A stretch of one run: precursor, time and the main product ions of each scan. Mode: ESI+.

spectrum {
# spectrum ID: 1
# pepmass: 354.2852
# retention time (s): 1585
# Mass;Relative intensity
103.0774;100
175.0266;69
266.9941;27
309.3588;3
336.3621;12
337.2156;35
}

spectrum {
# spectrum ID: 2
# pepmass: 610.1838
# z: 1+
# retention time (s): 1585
# Mass;Relative intensity
147.0650;3
149.0448;47
167.0554;10
221.0840;54
225.0430;6
239.0947;24
266.9988;17
268.9771;6
281.0510;32
285.0095;100
299.0617;39
326.9655;4
341.0204;2
344.9762;17
355.0695;92
400.9843;28
415.0355;7
418.9947;15
}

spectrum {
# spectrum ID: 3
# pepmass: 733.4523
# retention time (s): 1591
# Mass;Relative intensity
184.0090;100
185.0070;16
449.2683;3
477.3492;4
541.4597;3
548.4030;3
603.5131;4
619.9755;3
635.5793;6
646.3632;3
649.1499;4
670.4987;7
675.5684;2
688.8516;5
689.9280;3
698.4561;3
715.5582;17
716.4707;9
}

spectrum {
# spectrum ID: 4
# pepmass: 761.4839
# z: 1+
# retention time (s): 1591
# Mass;Relative intensity
124.9996;3
135.0799;4
151.0753;10
184.0731;100
185.0769;12
191.1428;33
207.1377;9
}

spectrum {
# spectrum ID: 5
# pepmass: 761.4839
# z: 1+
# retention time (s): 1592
# Mass;Relative intensity
184.0242;18
207.0942;7
281.1155;3
410.2521;6
506.2213;2
547.6141;3
548.3340;8
576.0092;2
576.6624;8
604.4212;6
642.4233;5
660.2839;8
698.4260;75
699.0759;4
716.4401;100
717.5198;2
743.4949;7
744.4336;3
}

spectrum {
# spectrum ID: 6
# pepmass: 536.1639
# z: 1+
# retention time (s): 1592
# Mass;Relative intensity
104.1070;4
147.0655;6
149.0448;60
167.0554;12
221.0841;14
223.0633;11
225.0433;3
239.0945;5
281.0511;84
299.0617;100
326.9652;7
341.0179;11
344.9763;24
355.0698;2
359.0283;16
415.0366;49
503.1061;3
}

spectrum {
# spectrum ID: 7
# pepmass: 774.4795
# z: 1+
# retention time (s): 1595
# Mass;Relative intensity
184.0235;18
221.0862;7
433.3356;10
435.9686;7
534.3918;9
589.6066;100
633.5455;16
638.4725;6
644.3645;8
657.4789;7
674.7692;9
711.7242;12
712.7089;8
715.5912;15
716.5282;20
730.3083;11
756.4792;75
757.4368;18
}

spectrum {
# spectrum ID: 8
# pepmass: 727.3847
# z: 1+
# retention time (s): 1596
# Mass;Relative intensity
369.1664;6
370.1752;9
402.1454;3
542.4688;3
597.6403;4
607.8052;7
617.2423;4
629.6757;28
645.4072;4
651.5535;3
653.4541;12
654.4264;80
667.5520;4
669.2944;100
687.1400;3
709.0269;7
709.6399;11
710.5564;4
}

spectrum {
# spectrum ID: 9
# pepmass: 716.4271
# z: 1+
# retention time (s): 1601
# Mass;Relative intensity
184.0797;10
191.1808;7
207.1104;24
397.2224;10
410.2393;32
508.4611;7
548.2384;16
575.5770;14
604.3912;8
618.5586;9
653.4302;10
660.2157;12
670.4451;9
671.3835;100
672.5083;8
681.5172;8
698.4468;26
699.5575;20
}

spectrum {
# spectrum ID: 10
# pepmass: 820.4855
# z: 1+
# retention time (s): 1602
# Mass;Relative intensity
627.0808;13
633.4922;14
634.5671;7
635.6569;100
656.4034;8
679.8496;12
714.3590;13
716.4099;10
733.5078;24
734.4963;9
757.3661;14
760.7823;9
773.5020;38
777.7552;13
789.4600;65
790.1075;9
802.4374;67
803.4806;11
}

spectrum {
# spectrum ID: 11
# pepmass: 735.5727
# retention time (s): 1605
# Mass;Relative intensity
184.0075;100
184.9795;16
494.2074;11
549.4347;2
550.5347;5
637.6906;3
717.5099;14
718.5442;2
}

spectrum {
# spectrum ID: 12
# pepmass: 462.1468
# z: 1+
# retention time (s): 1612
# Mass;Relative intensity
123.0708;2
343.1062;2
381.0634;2
399.1593;10
402.3424;2
406.1866;2
417.2367;9
443.3923;3
444.4348;20
445.1628;100
}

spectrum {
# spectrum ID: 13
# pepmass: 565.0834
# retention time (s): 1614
# Mass;Relative intensity
195.0317;6
291.2925;6
311.3032;5
312.1468;4
342.9879;8
371.0611;100
372.2085;6
393.3302;8
419.3601;6
435.3794;5
502.5668;6
507.2277;9
519.5521;6
528.8541;6
529.6838;11
546.4963;17
547.4150;58
548.4885;6
}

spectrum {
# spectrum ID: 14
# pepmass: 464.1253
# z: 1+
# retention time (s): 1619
# Mass;Relative intensity
113.0600;4
123.0858;4
141.0841;3
296.9798;6
307.0378;5
334.2523;4
337.2532;3
379.0988;4
401.2675;4
404.0957;11
405.1633;4
406.3058;9
419.1871;50
428.2968;10
429.2998;5
445.3608;22
446.4948;84
447.1624;100
}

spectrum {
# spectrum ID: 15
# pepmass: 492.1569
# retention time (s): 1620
# Mass;Relative intensity
141.1273;6
288.9875;2
341.1434;4
342.1573;4
403.2877;2
404.2935;3
429.2344;3
432.2428;3
434.3363;3
447.2725;100
448.2216;4
473.4250;5
474.4883;18
475.3570;4
}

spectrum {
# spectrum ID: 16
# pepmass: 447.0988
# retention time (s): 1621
# Mass;Relative intensity
99.0754;21
141.0007;60
148.9969;7
166.9584;4
223.0238;5
289.0411;99
307.1407;33
342.9706;3
347.2620;3
384.3449;8
387.1374;9
389.3049;6
401.2669;7
402.2937;10
429.0285;52
430.1312;10
431.0914;100
431.8829;7
}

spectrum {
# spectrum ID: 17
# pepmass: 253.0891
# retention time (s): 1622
# Mass;Relative intensity
97.1331;4
111.1289;4
121.1471;3
123.1315;3
137.0628;3
157.0138;4
169.0160;8
175.0503;8
176.8026;5
192.9896;19
195.0045;41
197.0675;8
207.0919;12
209.1609;3
210.9825;78
217.1126;10
225.1454;5
235.1232;100
}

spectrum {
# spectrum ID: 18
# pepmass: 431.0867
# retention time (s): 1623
# Mass;Relative intensity
98.9843;26
149.0449;28
150.0439;4
151.0417;9
167.0554;5
208.9529;11
210.9499;5
225.0433;3
227.0393;3
311.2944;6
326.9856;3
341.0179;13
342.0184;13
343.0158;68
359.0287;19
360.0296;19
361.0263;100
431.0876;25
}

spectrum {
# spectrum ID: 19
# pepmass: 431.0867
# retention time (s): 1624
# Mass;Relative intensity
237.0460;2
311.3301;3
318.8941;4
320.9203;9
341.0174;16
342.0239;19
342.9954;100
361.0547;3
415.0156;11
}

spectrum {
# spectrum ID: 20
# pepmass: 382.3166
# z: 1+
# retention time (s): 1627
# Mass;Relative intensity
103.0334;100
175.1205;52
283.2108;2
298.0855;2
319.3521;4
322.0880;5
322.8798;2
336.7034;8
337.3235;21
346.3235;4
347.3080;3
364.3050;24
365.3095;13
}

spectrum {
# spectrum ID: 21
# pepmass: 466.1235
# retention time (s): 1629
# Mass;Relative intensity
97.0643;5
100.1122;5
123.0808;3
154.0588;2
155.0091;3
244.8091;2
274.8809;2
282.9526;2
294.3152;100
301.2966;2
312.3254;45
370.0894;2
390.8726;2
392.2901;10
430.8176;2
448.3184;35
}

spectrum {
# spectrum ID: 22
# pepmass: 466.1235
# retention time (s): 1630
# Mass;Relative intensity
312.3695;28
385.3245;3
403.3363;3
406.3128;2
421.4116;14
447.3962;8
448.3800;100
449.2637;21
}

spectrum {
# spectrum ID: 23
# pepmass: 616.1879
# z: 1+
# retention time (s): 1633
# Mass;Relative intensity
163.1048;14
357.1435;15
359.0649;22
473.3936;17
477.1618;24
517.4804;22
518.3533;19
531.2132;15
535.2055;26
552.9865;77
553.6151;16
556.4745;30
558.3632;27
597.3978;27
598.5162;90
599.4755;62
607.2130;100
607.9237;17
}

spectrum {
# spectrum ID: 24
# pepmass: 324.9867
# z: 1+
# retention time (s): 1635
# Mass;Relative intensity
151.1172;6
184.9396;7
193.1189;6
211.0303;6
251.1841;8
265.0229;18
267.0691;17
279.1013;11
280.1361;6
281.0706;17
283.1291;11
284.0050;6
288.3542;5
289.2024;27
297.2184;5
306.3343;16
307.2225;100
307.9906;8
}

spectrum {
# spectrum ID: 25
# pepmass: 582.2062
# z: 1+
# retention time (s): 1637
# Mass;Relative intensity
223.0776;3
355.1005;4
371.0721;100
371.8972;2
505.1528;2
519.1779;19
525.1954;2
526.2705;12
535.9011;2
537.3240;9
564.3676;6
565.4320;3
}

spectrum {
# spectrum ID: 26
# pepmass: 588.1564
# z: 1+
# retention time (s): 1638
# Mass;Relative intensity
237.2255;17
344.2659;21
467.8252;16
471.4333;16
477.1120;39
489.3752;21
500.4259;17
503.3024;20
507.3819;42
525.3380;39
528.4330;18
543.2870;82
545.4363;23
552.5297;24
553.4937;25
569.5132;79
570.4690;100
571.4592;30
}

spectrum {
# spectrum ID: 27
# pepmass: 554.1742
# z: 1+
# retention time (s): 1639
# Mass;Relative intensity
197.0301;15
311.2984;35
341.1003;19
342.0533;57
403.1435;31
404.0137;79
431.3242;13
449.5476;13
491.5489;52
494.2954;20
496.4617;22
508.6163;23
509.5062;100
522.5906;16
535.4598;40
536.4807;100
537.5015;47
538.2769;14
}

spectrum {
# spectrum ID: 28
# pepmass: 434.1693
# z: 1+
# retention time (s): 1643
# Mass;Relative intensity
98.9843;20
100.1125;3
123.0807;2
123.1155;2
149.0444;4
163.0602;12
169.0871;2
181.0715;4
210.9506;3
237.0790;100
344.0159;3
345.0150;4
346.0155;5
362.0241;6
363.0209;4
364.0254;6
}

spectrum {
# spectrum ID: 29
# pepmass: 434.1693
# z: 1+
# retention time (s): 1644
# Mass;Relative intensity
123.0987;2
237.0524;29
321.0391;3
322.9362;7
344.0522;5
345.0559;3
346.1370;5
371.2523;3
385.1197;100
389.1889;4
415.3491;3
416.9156;39
417.8771;4
}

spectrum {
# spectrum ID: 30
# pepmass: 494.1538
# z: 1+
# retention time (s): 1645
# Mass;Relative intensity
184.1341;8
186.8132;6
292.1340;8
293.2806;5
307.2753;6
363.3628;7
412.2961;6
420.3403;8
431.3227;32
434.3990;15
435.7232;11
436.4729;6
449.2909;100
457.7368;7
458.4064;10
476.4086;65
477.3477;10
478.1350;28
}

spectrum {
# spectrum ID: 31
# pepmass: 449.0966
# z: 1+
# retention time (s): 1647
# Mass;Relative intensity
291.1859;7
295.2066;7
345.2935;5
361.4389;6
386.1982;11
388.1846;6
389.2328;22
391.3834;12
393.1995;27
397.2468;4
403.4339;9
404.2669;31
413.4638;5
421.3089;5
430.3262;11
431.3519;100
432.4070;13
433.2067;15
}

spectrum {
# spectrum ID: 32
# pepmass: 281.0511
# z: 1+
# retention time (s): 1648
# Mass;Relative intensity
105.0701;5
123.0719;7
125.1199;3
165.1352;4
169.1539;6
183.0022;7
210.1013;4
217.2067;4
221.1749;17
225.1384;4
235.2354;9
238.2986;7
239.1915;9
245.1897;27
253.1697;4
263.2560;100
264.2786;17
281.0524;8
}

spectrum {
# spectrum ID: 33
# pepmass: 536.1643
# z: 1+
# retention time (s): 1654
# Mass;Relative intensity
147.0658;6
149.0449;72
167.0555;13
221.0842;14
223.0632;10
225.0430;10
239.0950;6
281.0513;82
299.0619;100
326.9655;11
341.0182;10
344.9763;35
355.0695;3
359.0286;12
415.0370;20
}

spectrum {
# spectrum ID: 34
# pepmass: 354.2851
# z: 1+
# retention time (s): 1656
# Mass;Relative intensity
103.0438;100
175.0327;74
266.9635;24
309.2407;5
336.3197;11
337.2107;36
}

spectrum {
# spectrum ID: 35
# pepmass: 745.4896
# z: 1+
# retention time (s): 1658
# Mass;Relative intensity
184.1211;3
191.0800;60
269.1922;4
325.2300;6
410.1025;21
452.2892;3
466.2405;4
508.3074;7
532.1779;29
588.2193;29
604.6685;5
644.3650;96
647.4901;3
685.7201;4
699.5820;13
700.4658;100
727.6697;9
728.5874;3
}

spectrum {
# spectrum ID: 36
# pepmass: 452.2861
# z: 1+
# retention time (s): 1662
# Mass;Relative intensity
298.3695;3
307.2056;3
312.1523;3
338.1505;2
353.2787;2
366.9392;3
371.1593;3
389.1562;10
391.0020;3
392.0143;4
396.2059;2
407.1951;100
417.4388;2
434.2878;31
435.2846;14
}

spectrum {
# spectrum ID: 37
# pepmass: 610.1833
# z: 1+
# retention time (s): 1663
# Mass;Relative intensity
147.0659;4
149.0449;50
167.0552;10
221.0842;57
225.0413;5
239.0946;23
266.9987;18
268.9781;6
281.0511;38
285.0096;99
299.0616;47
311.2942;12
326.9644;4
344.9762;17
355.0697;100
400.9849;28
415.0353;6
418.9950;17
}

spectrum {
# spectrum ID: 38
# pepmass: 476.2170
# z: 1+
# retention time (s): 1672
# Mass;Relative intensity
123.1480;4
135.0384;5
169.0323;4
327.0095;18
341.2943;7
346.3127;6
355.0972;12
371.0389;100
391.0074;4
395.2102;5
397.4868;4
402.1922;5
413.2462;10
416.2901;5
420.2414;14
431.3064;15
458.3228;23
459.3065;54
}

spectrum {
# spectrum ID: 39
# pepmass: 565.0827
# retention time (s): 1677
# Mass;Relative intensity
341.1931;5
343.0734;4
357.9839;10
359.1864;5
371.0857;100
372.0562;5
400.2502;5
424.3812;5
459.9972;54
467.4536;7
477.1397;9
502.4228;6
505.5215;8
509.2430;8
519.4879;6
546.3220;8
547.4103;37
548.3359;8
}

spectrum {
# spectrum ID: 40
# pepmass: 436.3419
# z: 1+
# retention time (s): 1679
# Mass;Relative intensity
98.9843;59
100.1122;100
102.0233;4
131.1389;4
149.0234;22
166.9999;6
227.8979;5
251.0458;8
339.8992;5
367.3347;5
436.3484;14
}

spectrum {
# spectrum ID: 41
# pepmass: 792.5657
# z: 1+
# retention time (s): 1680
# Mass;Relative intensity
95.0857;10
140.9529;3
142.9478;5
184.0731;100
185.0767;10
201.0322;3
222.2548;3
287.8679;4
368.3717;4
372.7999;4
388.8930;4
425.6506;3
465.2340;23
498.1349;4
509.2034;19
519.1493;3
607.5521;7
785.3517;4
}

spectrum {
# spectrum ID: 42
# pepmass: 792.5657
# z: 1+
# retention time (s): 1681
# Mass;Relative intensity
605.5570;13
606.6016;19
607.5906;100
651.5745;9
716.5079;2
774.5320;18
775.5293;3
792.5610;6
}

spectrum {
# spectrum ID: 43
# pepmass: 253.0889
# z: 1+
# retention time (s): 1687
# Mass;Relative intensity
111.1153;3
121.0822;3
151.0177;5
153.1170;3
155.1068;4
165.1980;6
169.1046;10
175.0504;5
179.1117;4
193.1191;22
195.0544;74
197.1446;17
207.1679;11
211.0123;100
217.2227;22
225.1121;5
235.1171;90
236.0360;4
}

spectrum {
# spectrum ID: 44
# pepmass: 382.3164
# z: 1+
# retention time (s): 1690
# Mass;Relative intensity
103.0593;100
107.0096;2
152.1230;3
175.0721;50
175.9524;2
311.2672;2
312.2051;2
319.2552;5
322.2232;3
337.2225;25
346.3395;4
347.2760;3
364.2377;29
365.2973;9
}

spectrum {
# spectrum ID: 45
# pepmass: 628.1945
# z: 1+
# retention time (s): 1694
# Mass;Relative intensity
206.9586;7
223.0124;40
241.0110;6
269.1902;5
297.1214;3
341.2493;66
342.2533;21
355.1149;14
371.0515;100
445.1361;39
564.3810;5
565.4128;7
568.2626;4
570.2680;4
593.0425;46
609.3971;3
610.3691;14
611.2247;13
}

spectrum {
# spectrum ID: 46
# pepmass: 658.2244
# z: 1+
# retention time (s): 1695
# Mass;Relative intensity
206.9505;8
208.0212;4
209.0074;4
222.9943;26
223.9872;9
224.9957;14
297.0421;4
355.0325;20
356.0468;12
357.0656;32
371.0508;58
372.0769;35
373.0661;100
445.1716;14
446.1320;12
447.0870;47
594.4891;5
595.1454;33
}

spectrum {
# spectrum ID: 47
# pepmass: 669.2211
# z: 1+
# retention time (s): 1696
# Mass;Relative intensity
374.7172;13
481.3474;16
484.4668;100
487.1676;21
545.0092;15
557.3638;14
571.4877;61
582.5351;21
605.6669;32
606.4588;27
609.2766;42
611.3627;15
613.4338;16
624.5685;22
625.6077;14
633.4717;13
650.9547;33
651.5956;35
}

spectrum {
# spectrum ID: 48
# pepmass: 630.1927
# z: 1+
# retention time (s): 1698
# Mass;Relative intensity
207.0065;9
223.0413;46
224.0143;17
225.1177;22
345.3300;8
355.1518;11
357.0592;16
371.1078;58
372.0541;34
373.0640;100
445.1440;9
446.1817;12
447.1148;44
594.5256;12
595.1867;62
611.6223;8
612.6220;22
613.2952;19
}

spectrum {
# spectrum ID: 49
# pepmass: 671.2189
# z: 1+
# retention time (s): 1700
# Mass;Relative intensity
295.2322;38
371.2446;22
385.0724;22
432.3463;23
465.8957;29
489.4954;29
506.1135;55
536.0648;27
551.7501;29
569.0593;30
573.4871;100
574.1630;29
583.5361;31
599.0104;26
608.9282;28
611.4067;29
653.4851;69
654.7085;46
}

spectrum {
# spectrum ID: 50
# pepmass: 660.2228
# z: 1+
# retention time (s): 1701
# Mass;Relative intensity
209.0089;8
223.0009;21
224.0120;12
224.9833;24
355.0322;7
356.0263;8
357.0627;30
358.0440;19
359.0181;19
371.0595;20
372.1286;20
373.0684;100
374.0771;47
375.0587;67
447.1573;27
448.1384;16
449.0904;41
597.0122;48
}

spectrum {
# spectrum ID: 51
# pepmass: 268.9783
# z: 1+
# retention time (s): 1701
# Mass;Relative intensity
109.1382;9
123.1643;6
127.0905;7
137.1103;3
141.1638;3
159.1677;3
177.0841;4
183.0999;3
187.0323;8
209.1528;9
211.0338;4
213.1670;10
223.2531;4
225.1381;3
227.1116;4
233.1741;25
251.1511;100
252.1766;4
}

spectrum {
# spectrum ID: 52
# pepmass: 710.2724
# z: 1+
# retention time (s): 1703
# Mass;Relative intensity
223.0506;44
297.0081;19
355.1201;40
371.1594;100
445.1775;52
525.4041;21
590.5542;19
593.2438;20
599.2045;35
612.5334;19
623.4259;25
629.5181;22
647.6000;40
650.4480;24
670.5537;22
692.6660;54
693.6266;37
701.3275;21
}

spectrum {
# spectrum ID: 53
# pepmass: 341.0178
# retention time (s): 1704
# Mass;Relative intensity
95.0898;28
97.1325;21
109.1182;36
111.1335;19
137.0485;11
179.1104;7
249.2264;9
267.1454;71
281.2101;23
285.2656;93
295.2505;9
296.1727;9
299.1940;15
322.3263;15
323.1772;41
324.0614;7
324.9961;100
326.0515;38
}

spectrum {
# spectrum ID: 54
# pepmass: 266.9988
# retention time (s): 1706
# Mass;Relative intensity
250.9678;2
266.9994;100
}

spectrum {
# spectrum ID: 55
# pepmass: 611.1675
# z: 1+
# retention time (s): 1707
# Mass;Relative intensity
149.0453;22
221.0844;29
223.0800;9
224.2791;7
239.0957;12
281.0510;14
283.0459;8
285.0099;28
286.0118;11
287.0065;18
299.0614;12
300.0591;6
301.0596;14
355.0695;64
356.0717;37
357.0681;100
417.0342;9
420.9925;7
}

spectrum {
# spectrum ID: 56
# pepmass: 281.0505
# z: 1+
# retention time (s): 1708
# Mass;Relative intensity
221.1402;1
254.9632;1
265.0202;13
266.9992;3
281.0516;100
}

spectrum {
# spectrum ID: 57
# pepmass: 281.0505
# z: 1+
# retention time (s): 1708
# Mass;Relative intensity
139.1498;5
151.1368;6
183.0676;4
193.1708;7
199.1697;6
205.2142;6
207.1519;6
209.1708;4
210.0564;5
211.1365;4
221.1560;14
223.0556;16
235.1665;14
239.1563;15
245.1294;17
253.1536;7
263.2228;100
264.2026;10
}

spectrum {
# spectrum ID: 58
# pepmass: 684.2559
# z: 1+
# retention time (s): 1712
# Mass;Relative intensity
113.1338;5
149.0450;34
167.0558;5
207.0010;3
221.0839;40
223.0623;8
225.0426;34
239.0952;15
281.0515;14
285.0102;24
295.1021;5
299.0613;18
341.0179;65
355.0697;65
359.0284;100
400.9869;12
418.9964;9
429.0877;37
}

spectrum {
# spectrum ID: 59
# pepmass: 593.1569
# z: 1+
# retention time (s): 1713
# Mass;Relative intensity
195.1464;5
334.2395;5
338.2165;8
352.3230;15
353.2881;6
355.0803;71
371.1612;9
399.3583;5
505.3178;4
533.4120;8
535.5416;10
548.4724;5
556.5435;4
557.3694;6
574.5175;86
575.5215;100
577.1384;11
584.8806;11
}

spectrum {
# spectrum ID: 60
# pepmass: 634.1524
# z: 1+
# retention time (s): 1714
# Mass;Relative intensity
617.4019;100
}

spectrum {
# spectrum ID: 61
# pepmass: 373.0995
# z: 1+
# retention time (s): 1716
# Mass;Relative intensity
266.9997;6
267.9991;3
268.9960;17
270.9742;3
283.0487;4
283.2644;3
285.0095;25
286.0101;15
287.0067;100
301.0597;6
341.0360;3
357.0675;71
}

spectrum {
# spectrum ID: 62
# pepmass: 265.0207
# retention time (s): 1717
# Mass;Relative intensity
95.1240;9
123.1441;6
135.0937;10
149.0432;13
151.0669;12
156.9764;6
159.1299;6
163.1983;6
167.1865;7
177.0598;14
191.1908;13
207.1207;10
219.1239;9
223.1516;18
229.1943;12
237.1955;7
246.1584;9
247.1248;100
}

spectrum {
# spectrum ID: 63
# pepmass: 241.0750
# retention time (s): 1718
# Mass;Relative intensity
95.0856;83
106.8810;41
109.1012;96
123.1170;84
135.1167;90
149.1328;56
205.1951;100
223.1685;99
223.2048;65
}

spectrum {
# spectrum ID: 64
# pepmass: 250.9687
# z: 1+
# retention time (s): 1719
# Mass;Relative intensity
117.0899;20
123.1564;16
135.1375;11
141.1475;11
150.9132;11
175.0672;52
191.1401;27
192.0752;12
193.1021;24
205.1128;12
207.2377;10
208.1203;15
209.0746;16
215.1499;11
223.0564;12
232.2416;15
233.1541;100
234.1141;12
}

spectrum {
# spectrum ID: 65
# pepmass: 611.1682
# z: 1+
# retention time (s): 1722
# Mass;Relative intensity
149.0449;25
167.0552;6
221.0847;35
222.0856;14
239.0950;11
240.0949;8
281.0518;16
282.0525;11
285.0098;30
286.0104;19
299.0613;14
300.0633;16
355.0701;74
356.0704;100
400.9871;8
401.9831;14
416.0381;12
419.9908;7
}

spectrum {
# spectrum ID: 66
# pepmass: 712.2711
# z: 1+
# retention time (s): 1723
# Mass;Relative intensity
371.2178;48
373.2241;30
425.4961;44
447.4139;29
568.0365;21
571.4292;21
601.1515;78
614.5193;56
625.8572;58
631.4951;21
638.8645;28
649.4366;48
653.2988;28
654.0553;34
670.0880;24
676.6898;22
694.5168;100
695.3528;51
}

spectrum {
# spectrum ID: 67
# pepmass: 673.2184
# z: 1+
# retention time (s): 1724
# Mass;Relative intensity
298.0636;18
311.2861;27
381.1328;20
400.2619;40
539.5162;17
553.5810;23
575.7371;39
588.1729;43
596.2349;64
597.4725;17
599.6055;25
615.4043;36
624.3607;18
628.6451;48
638.2855;49
655.4547;100
656.5655;46
657.3052;17
}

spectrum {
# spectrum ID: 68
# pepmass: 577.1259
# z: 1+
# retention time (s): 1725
# Mass;Relative intensity
221.0303;99
239.2427;13
265.1805;17
281.0633;59
321.3136;8
355.0045;100
391.2802;8
414.9847;73
479.4264;8
489.0316;53
501.0042;9
517.4357;12
519.3844;12
533.3297;9
541.5242;12
558.5275;23
559.4636;83
560.5367;27
}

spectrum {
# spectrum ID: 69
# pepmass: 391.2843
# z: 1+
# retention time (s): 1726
# Mass;Relative intensity
113.0810;55
141.0858;4
148.9972;100
166.9827;22
233.0875;10
251.1757;3
261.0449;50
279.1192;92
279.8831;2
289.2386;2
373.3053;7
374.2283;3
}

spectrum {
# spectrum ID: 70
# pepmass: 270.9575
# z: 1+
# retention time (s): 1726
# Mass;Relative intensity
90.0196;9
91.1160;10
104.8979;10
119.1030;10
124.9828;10
158.1541;100
163.1058;10
192.0337;10
}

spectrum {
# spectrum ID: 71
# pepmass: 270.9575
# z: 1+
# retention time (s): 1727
# Mass;Relative intensity
71.1004;15
114.9139;11
159.1085;54
169.1669;18
183.1766;10
188.1181;11
198.2366;7
208.1413;21
209.1845;6
211.0980;26
215.2447;11
217.2284;16
225.1074;13
229.1573;63
235.1328;17
243.0826;14
253.2004;100
254.2817;25
}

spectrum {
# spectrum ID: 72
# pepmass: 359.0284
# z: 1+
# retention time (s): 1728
# Mass;Relative intensity
121.1623;3
128.9907;4
147.1943;3
229.7649;3
268.9955;14
269.9963;5
270.9630;2
270.9942;13
286.0147;4
287.0068;72
288.0069;30
289.0043;100
293.0221;3
343.0362;3
}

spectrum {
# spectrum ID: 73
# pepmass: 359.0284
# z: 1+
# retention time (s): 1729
# Mass;Relative intensity
75.0808;3
134.0972;3
241.2095;3
268.1685;3
269.0136;47
269.9973;21
270.9915;74
277.1448;3
288.0027;3
289.0615;7
296.1886;5
301.2023;6
303.3128;3
314.3410;11
324.3376;3
341.2469;100
342.3097;13
343.0985;12
}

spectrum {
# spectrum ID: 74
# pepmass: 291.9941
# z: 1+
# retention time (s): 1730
# Mass;Relative intensity
123.1466;12
131.1239;17
153.0466;11
163.1118;10
207.1585;11
207.9845;9
222.1801;12
230.1547;15
232.0980;21
232.9757;11
234.2255;18
236.1382;29
247.1142;23
250.0092;11
256.2023;14
273.1259;21
274.2295;100
275.1992;42
}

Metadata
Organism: Mus musculus
Acquired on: LTQ Orbitrap Velos Pro
Study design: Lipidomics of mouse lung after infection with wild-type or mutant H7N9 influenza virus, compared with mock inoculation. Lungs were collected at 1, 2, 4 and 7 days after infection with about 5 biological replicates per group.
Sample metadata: material: lung; method: lipidomics LC-MS/MS positive mode, LTQ Orbitrap Velos Pro; time: 2 days
Title: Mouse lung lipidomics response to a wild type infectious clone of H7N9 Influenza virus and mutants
